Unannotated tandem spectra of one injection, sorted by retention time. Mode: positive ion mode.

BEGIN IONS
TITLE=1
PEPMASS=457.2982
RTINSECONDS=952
439.323 27
378.158 19
344.137 12
321.135 12
255.176 100
213.153 9
211.052 42
203.129 21
155.019 12
153.069 4
136.078 7
120.079 21
119.056 32
86.097 27
72.085 34
70.070 16
69.077 8
END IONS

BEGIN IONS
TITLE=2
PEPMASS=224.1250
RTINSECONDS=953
208.031 100
207.037 7
192.001 88
190.999 19
178.039 5
175.984 7
165.987 4
163.972 5
141.931 3
136.075 3
134.060 13
120.006 3
112.034 3
109.012 5
79.056 3
74.051 6
73.051 3
END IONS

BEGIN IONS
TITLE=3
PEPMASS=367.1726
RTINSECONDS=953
367.176 100
349.204 6
321.149 4
321.118 5
307.110 16
276.099 2
254.110 1
191.085 2
170.085 3
155.042 4
142.086 2
138.061 3
136.088 2
108.041 2
END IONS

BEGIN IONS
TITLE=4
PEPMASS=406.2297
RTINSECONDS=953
406.227 100
388.209 13
388.189 4
388.148 5
378.221 1
371.131 7
371.105 5
335.170 2
318.132 1
309.184 30
309.155 2
305.215 5
302.164 4
293.151 24
265.151 5
263.179 14
247.108 4
223.073 4
196.093 8
195.060 2
194.058 4
178.081 2
177.060 4
161.069 8
160.073 3
120.082 9
114.094 2
72.083 7
END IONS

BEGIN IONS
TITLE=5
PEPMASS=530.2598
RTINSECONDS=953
512.259 22
512.238 15
440.125 27
430.134 27
392.154 13
387.170 44
370.177 12
369.190 12
352.085 18
332.229 6
291.170 69
284.081 16
252.123 41
246.016 5
245.099 15
240.104 25
240.086 10
237.124 15
212.099 9
193.068 18
147.049 16
144.100 100
129.062 7
120.081 25
84.042 24
72.085 12
70.068 36
END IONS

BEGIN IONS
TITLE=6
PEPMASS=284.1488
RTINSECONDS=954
266.143 74
251.991 11
238.141 85
225.061 24
220.127 85
192.138 100
184.076 9
182.082 31
178.118 9
178.093 6
164.072 22
154.085 3
152.067 8
150.086 25
149.064 12
137.058 13
136.085 8
136.071 37
129.072 13
121.062 2
108.086 11
105.032 2
94.066 9
91.050 6
81.073 12
73.065 4
69.071 4
END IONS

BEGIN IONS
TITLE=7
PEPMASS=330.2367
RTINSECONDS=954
312.158 100
294.213 6
276.202 6
242.093 4
238.074 7
227.098 3
206.119 5
198.092 63
185.069 34
183.073 3
180.099 8
172.862 6
167.066 6
167.050 9
160.132 8
143.122 3
142.081 5
124.037 4
105.072 5
98.985 7
91.057 6
86.101 7
86.094 4
END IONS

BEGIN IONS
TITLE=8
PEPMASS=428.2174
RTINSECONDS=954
334.065 25
281.151 79
265.090 33
257.193 11
244.096 42
235.113 16
212.145 30
198.111 100
152.102 25
144.102 77
140.107 8
116.073 7
86.102 6
72.084 55
70.071 6
70.063 11
END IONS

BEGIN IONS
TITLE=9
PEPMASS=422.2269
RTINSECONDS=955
422.227 100
404.249 11
404.221 4
404.202 2
404.167 9
387.106 9
342.196 2
323.252 6
309.146 33
309.122 6
307.177 12
279.170 4
277.084 6
220.132 3
210.114 3
204.070 3
202.000 5
192.092 2
183.149 6
182.121 3
177.062 3
169.080 4
132.104 4
126.059 6
120.079 9
86.097 5
72.083 5
70.068 7
END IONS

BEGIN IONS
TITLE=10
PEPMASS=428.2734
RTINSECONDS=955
410.280 11
382.193 7
285.201 6
285.154 5
285.120 12
281.155 100
281.139 40
269.094 9
252.138 6
244.103 9
235.145 25
231.172 6
226.071 8
214.084 16
198.111 5
188.097 33
186.098 29
185.163 3
182.083 26
163.089 21
158.107 2
148.064 9
144.097 10
86.093 17
72.080 9
70.071 12
END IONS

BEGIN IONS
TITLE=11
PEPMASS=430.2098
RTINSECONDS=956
412.210 20
412.178 100
412.127 16
384.164 23
211.110 11
170.101 21
143.073 19
141.061 9
130.084 9
116.071 4
86.095 15
END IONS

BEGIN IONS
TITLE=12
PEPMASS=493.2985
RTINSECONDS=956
475.263 32
475.151 24
457.166 31
449.129 46
380.184 85
380.165 14
335.176 7
334.186 26
324.209 20
312.218 38
290.085 19
281.146 85
241.152 28
213.178 16
213.160 100
213.115 16
185.170 35
185.160 44
182.084 44
180.063 15
166.051 37
165.045 5
144.106 17
138.050 26
108.049 11
86.097 49
72.082 23
55.057 5
END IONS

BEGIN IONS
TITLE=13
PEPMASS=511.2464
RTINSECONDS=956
493.287 100
465.157 14
431.224 27
398.205 26
308.118 34
307.263 23
285.173 33
283.162 76
213.124 19
213.114 9
178.114 9
144.098 31
120.087 35
70.070 22
END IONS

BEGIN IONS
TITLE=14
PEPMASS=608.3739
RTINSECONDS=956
608.378 42
591.184 55
590.271 55
590.232 14
495.295 100
495.271 56
467.319 24
382.146 22
257.161 9
217.102 33
211.142 65
183.142 57
86.095 16
72.082 5
70.071 19
END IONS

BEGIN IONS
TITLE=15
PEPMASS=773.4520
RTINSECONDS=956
773.449 100
770.959 3
755.462 1
608.375 17
580.382 3
563.306 2
495.288 16
467.291 6
424.257 1
398.242 2
396.266 3
396.232 2
370.237 2
367.229 1
353.217 2
325.174 2
310.212 4
299.173 1
285.157 3
283.136 1
271.174 3
257.160 1
254.154 1
214.115 2
211.142 7
186.086 2
183.146 7
70.067 1
END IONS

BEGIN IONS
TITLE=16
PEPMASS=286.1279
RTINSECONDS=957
240.124 61
227.060 4
222.118 6
212.126 4
196.120 8
189.079 4
172.062 100
171.034 4
164.106 5
155.032 14
154.049 24
144.080 3
137.023 81
129.053 6
87.047 9
69.083 3
69.074 16
59.050 2
END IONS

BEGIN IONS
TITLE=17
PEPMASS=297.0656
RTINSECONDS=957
281.052 100
265.020 50
248.985 63
238.049 6
238.026 8
212.041 9
207.024 8
205.017 19
203.008 13
191.003 42
190.994 7
183.095 11
182.004 11
180.136 7
179.007 9
176.992 5
168.070 12
151.995 7
147.959 7
142.004 19
137.974 5
127.990 17
115.953 9
113.977 34
102.947 5
73.048 18
72.939 6
55.937 24
END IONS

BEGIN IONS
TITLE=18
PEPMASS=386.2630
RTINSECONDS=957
368.185 7
350.226 2
340.170 9
269.196 15
268.129 4
266.087 4
255.171 11
245.167 7
239.094 14
239.078 18
239.049 4
231.174 30
181.058 3
171.021 15
171.007 7
156.101 4
153.993 17
153.055 9
132.103 8
128.111 35
86.098 100
72.087 3
72.080 3
69.072 14
END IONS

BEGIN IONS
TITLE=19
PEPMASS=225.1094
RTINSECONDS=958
209.028 100
207.032 7
193.016 10
192.999 58
191.023 9
180.968 9
166.978 6
164.974 4
162.941 10
138.962 6
137.027 6
135.008 13
120.990 7
98.976 6
91.056 3
77.039 9
73.049 6
59.971 4
END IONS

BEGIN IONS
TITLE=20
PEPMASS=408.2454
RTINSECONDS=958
408.251 100
309.178 36
295.173 20
295.154 17
295.115 3
291.193 13
278.152 1
265.204 3
263.180 1
259.107 4
249.152 15
197.083 6
196.099 4
196.085 5
196.080 2
181.087 5
162.086 4
162.067 8
154.087 2
137.055 3
135.046 2
125.064 3
119.044 3
82.039 2
70.070 1
END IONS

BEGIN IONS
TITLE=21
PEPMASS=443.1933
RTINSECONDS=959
443.190 92
425.215 3
383.176 2
284.196 3
272.159 3
267.051 3
259.092 4
259.079 4
257.045 3
241.149 2
241.071 100
240.050 5
239.042 2
238.057 3
231.175 2
223.064 63
213.125 2
211.046 3
205.054 7
193.056 10
183.010 5
179.046 2
179.031 2
167.039 15
86.099 3
END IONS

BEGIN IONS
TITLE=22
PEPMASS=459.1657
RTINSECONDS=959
459.162 100
441.228 15
441.171 25
441.142 18
415.174 4
413.155 4
275.059 9
257.047 98
257.023 4
240.036 13
239.038 87
221.014 8
201.023 7
192.074 7
183.010 47
167.009 7
140.992 16
127.062 12
114.973 6
END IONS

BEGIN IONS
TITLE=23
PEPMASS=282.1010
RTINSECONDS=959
266.032 16
241.081 66
241.065 94
241.049 50
236.147 8
223.063 100
205.056 21
195.048 7
193.053 52
179.035 7
167.036 74
161.024 9
150.027 9
149.027 24
134.991 9
132.993 3
123.040 28
119.018 19
104.999 8
98.988 10
81.032 7
79.060 4
70.961 19
56.968 23
56.946 4
55.936 6
END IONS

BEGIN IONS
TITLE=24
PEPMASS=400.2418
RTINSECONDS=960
382.167 18
365.183 18
290.104 11
287.114 5
287.098 26
287.076 37
267.141 10
245.094 15
239.142 48
235.102 9
200.069 13
198.092 17
167.054 12
144.104 100
141.052 11
86.099 47
70.069 26
END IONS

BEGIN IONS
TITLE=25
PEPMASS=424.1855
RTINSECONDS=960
342.007 23
332.120 11
311.156 22
265.150 15
257.179 5
257.160 10
252.103 15
241.074 14
239.162 9
231.121 14
231.111 37
221.163 9
221.147 27
197.157 9
193.162 32
192.098 13
166.091 39
166.076 10
149.068 7
120.080 100
103.056 5
97.069 3
86.097 3
70.068 3
END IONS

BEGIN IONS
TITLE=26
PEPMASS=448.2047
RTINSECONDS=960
448.203 100
430.213 20
430.149 20
412.235 7
335.150 11
335.132 13
287.023 16
283.127 8
283.109 4
263.138 12
226.124 11
178.083 13
172.065 22
167.064 9
159.115 9
146.102 3
70.068 18
END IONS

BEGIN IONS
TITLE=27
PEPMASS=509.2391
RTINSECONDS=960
509.236 100
491.218 9
491.158 12
473.230 5
445.243 2
410.181 8
410.143 2
366.205 3
362.205 3
333.133 1
299.114 5
254.043 4
251.141 4
230.075 2
229.111 4
183.073 4
136.077 2
120.077 1
END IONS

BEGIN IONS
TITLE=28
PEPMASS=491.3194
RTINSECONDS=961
473.251 12
473.198 61
473.175 73
473.112 61
473.101 36
394.212 11
326.245 30
289.084 28
265.151 100
255.092 27
241.165 35
227.172 13
199.183 63
120.081 31
86.092 49
72.083 14
END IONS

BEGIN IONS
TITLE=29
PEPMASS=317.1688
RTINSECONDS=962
271.117 100
193.046 4
184.127 15
168.057 14
152.062 14
149.063 17
147.043 10
106.055 10
91.054 5
72.083 26
60.050 4
56.946 2
55.059 12
END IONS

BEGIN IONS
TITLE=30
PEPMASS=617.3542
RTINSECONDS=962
599.191 6
553.083 11
399.251 12
388.141 9
336.152 5
280.134 65
279.134 100
263.142 5
261.150 35
245.132 2
244.126 90
233.159 9
233.122 5
227.112 2
211.151 4
183.136 4
182.084 2
177.053 4
147.074 10
120.079 9
86.099 10
71.070 4
70.067 11
END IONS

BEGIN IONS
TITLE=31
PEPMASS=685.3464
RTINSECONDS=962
667.253 25
667.214 38
614.309 37
445.108 31
441.164 10
430.092 15
429.093 51
355.175 28
355.075 19
342.024 9
342.009 9
341.007 100
313.186 35
282.043 17
277.151 16
267.998 24
267.007 32
225.037 7
147.060 6
123.114 16
73.052 8
END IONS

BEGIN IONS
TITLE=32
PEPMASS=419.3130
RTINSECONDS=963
373.176 27
373.094 27
318.120 25
259.110 22
208.063 5
183.066 5
150.088 13
149.026 100
94.066 7
86.095 24
END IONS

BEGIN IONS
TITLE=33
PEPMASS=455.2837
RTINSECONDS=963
437.300 15
437.278 9
363.121 8
324.206 4
324.185 45
309.116 5
296.199 56
284.059 5
231.167 39
225.124 2
225.115 6
199.174 6
197.124 53
185.164 4
183.145 4
140.077 5
132.107 3
132.098 3
131.047 7
128.104 7
113.069 6
86.098 39
72.083 100
70.069 8
55.058 10
END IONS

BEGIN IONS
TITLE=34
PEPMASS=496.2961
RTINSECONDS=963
478.322 9
478.300 59
478.271 33
476.280 5
452.204 18
351.179 20
337.105 16
334.235 35
316.242 4
266.158 21
184.074 100
166.063 30
144.107 5
124.998 10
104.112 4
86.097 21
END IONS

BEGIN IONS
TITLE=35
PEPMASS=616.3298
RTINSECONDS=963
616.323 16
598.293 8
572.288 10
392.206 3
281.105 3
279.133 100
279.087 3
86.099 5
70.066 10
END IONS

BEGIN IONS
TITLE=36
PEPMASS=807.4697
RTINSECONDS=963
789.429 32
789.368 43
789.237 22
694.365 76
658.323 40
589.368 37
543.321 18
485.156 17
475.252 25
475.186 17
458.251 33
432.228 8
375.208 7
363.164 22
362.164 59
345.157 79
344.163 100
261.138 12
261.121 19
201.117 5
136.073 9
END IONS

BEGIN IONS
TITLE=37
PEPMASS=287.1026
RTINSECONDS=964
241.127 21
241.106 29
241.090 14
223.094 89
184.133 100
156.049 23
128.056 21
122.030 81
120.083 61
94.031 80
91.058 26
86.094 9
72.939 71
72.086 39
55.939 7
END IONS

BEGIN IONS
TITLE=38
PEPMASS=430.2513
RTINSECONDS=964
430.249 44
412.312 32
412.222 54
394.219 21
384.160 52
271.110 9
269.072 17
199.183 82
152.113 26
152.037 6
144.085 25
134.092 37
95.085 21
86.099 100
79.060 9
72.084 13
END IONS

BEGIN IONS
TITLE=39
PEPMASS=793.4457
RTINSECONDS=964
793.444 100
784.373 1
775.325 2
621.208 2
585.223 2
519.112 1
517.096 1
376.182 17
305.156 3
305.148 2
279.136 4
136.077 4
70.071 1
END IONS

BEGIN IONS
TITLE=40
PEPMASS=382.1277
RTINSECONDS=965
382.128 42
364.205 6
354.117 8
269.105 3
268.054 2
249.117 6
244.095 100
222.098 3
216.113 3
216.099 9
215.095 14
205.085 4
188.110 11
135.044 6
134.055 2
133.061 2
121.027 4
107.053 3
END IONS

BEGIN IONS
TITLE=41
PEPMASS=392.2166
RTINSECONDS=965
392.214 100
364.144 13
310.133 3
279.161 29
242.076 10
222.067 10
189.094 5
150.027 46
149.023 80
147.119 8
120.077 19
91.054 3
86.095 19
END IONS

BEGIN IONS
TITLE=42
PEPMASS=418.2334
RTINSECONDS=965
372.225 30
372.112 15
306.079 54
297.173 13
270.113 51
263.143 38
247.096 36
219.095 17
219.084 29
208.084 22
207.107 11
206.075 22
187.067 11
157.095 10
155.105 19
144.100 46
128.106 9
120.082 59
86.098 100
END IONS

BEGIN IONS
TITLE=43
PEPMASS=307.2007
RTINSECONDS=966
307.202 14
261.138 22
233.124 5
219.060 24
194.139 2
194.118 59
161.072 7
148.078 7
136.112 4
134.062 8
123.077 6
120.081 100
117.062 4
115.057 4
105.070 4
103.058 21
94.066 3
86.098 47
77.041 5
71.085 5
69.075 10
57.073 5
END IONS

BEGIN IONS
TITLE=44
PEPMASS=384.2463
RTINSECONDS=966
366.203 20
366.128 39
253.117 16
236.105 10
229.159 62
229.147 100
210.076 15
208.092 20
207.080 15
200.067 5
196.098 36
182.079 14
168.106 46
168.090 33
157.086 17
155.061 13
140.078 12
140.072 57
139.081 12
128.109 4
127.051 12
120.079 7
112.072 22
100.036 10
86.102 6
72.082 9
70.067 67
END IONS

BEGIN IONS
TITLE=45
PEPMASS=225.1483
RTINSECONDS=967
209.032 100
207.038 3
193.012 10
192.996 66
191.003 5
166.983 5
164.966 12
152.064 9
134.994 6
134.003 6
120.995 21
119.083 6
105.065 4
91.056 7
77.040 5
75.029 5
END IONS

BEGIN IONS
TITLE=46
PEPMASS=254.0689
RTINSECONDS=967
224.143 13
153.025 16
153.014 13
140.005 3
124.081 2
110.977 2
104.065 7
98.977 100
91.058 8
72.963 4
71.956 16
66.992 4
56.972 11
54.989 16
END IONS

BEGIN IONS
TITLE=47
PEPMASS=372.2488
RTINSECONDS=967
356.066 80
355.119 7
355.068 7
326.109 9
291.152 9
282.050 35
281.042 13
272.151 9
268.004 100
267.005 11
266.991 39
266.022 23
255.170 8
252.149 8
251.969 65
250.962 19
249.992 30
222.937 9
208.036 19
206.015 9
198.052 8
179.964 8
168.077 7
159.085 7
147.073 12
86.098 15
73.049 35
72.083 12
END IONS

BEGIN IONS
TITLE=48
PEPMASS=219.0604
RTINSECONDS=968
203.155 100
201.137 27
175.130 13
160.111 12
159.112 24
159.096 12
158.094 12
136.926 6
131.067 44
128.067 22
97.063 19
77.039 13
69.074 16
56.967 7
END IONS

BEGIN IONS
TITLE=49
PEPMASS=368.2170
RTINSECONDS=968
225.123 2
197.127 24
144.102 100
141.067 2
129.068 2
116.070 2
86.099 16
84.046 5
70.068 42
END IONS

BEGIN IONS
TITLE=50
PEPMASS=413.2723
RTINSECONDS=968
395.143 3
378.210 8
368.232 8
368.207 16
367.183 13
349.182 10
253.160 7
241.095 20
225.114 10
197.131 17
151.070 3
144.104 100
141.070 5
140.145 5
120.082 8
103.053 6
86.101 8
84.050 4
70.069 20
END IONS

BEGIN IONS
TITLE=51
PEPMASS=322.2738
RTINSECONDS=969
322.273 22
304.262 100
286.249 36
258.216 3
202.160 4
192.137 2
186.127 3
179.130 3
175.138 3
174.127 10
161.118 17
160.110 9
146.095 13
144.079 2
135.102 3
134.096 5
133.088 3
END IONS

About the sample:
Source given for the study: vinegar
MS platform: Agilent 5977B,  TripleTOF5600
Material: commercial vinegar
Title: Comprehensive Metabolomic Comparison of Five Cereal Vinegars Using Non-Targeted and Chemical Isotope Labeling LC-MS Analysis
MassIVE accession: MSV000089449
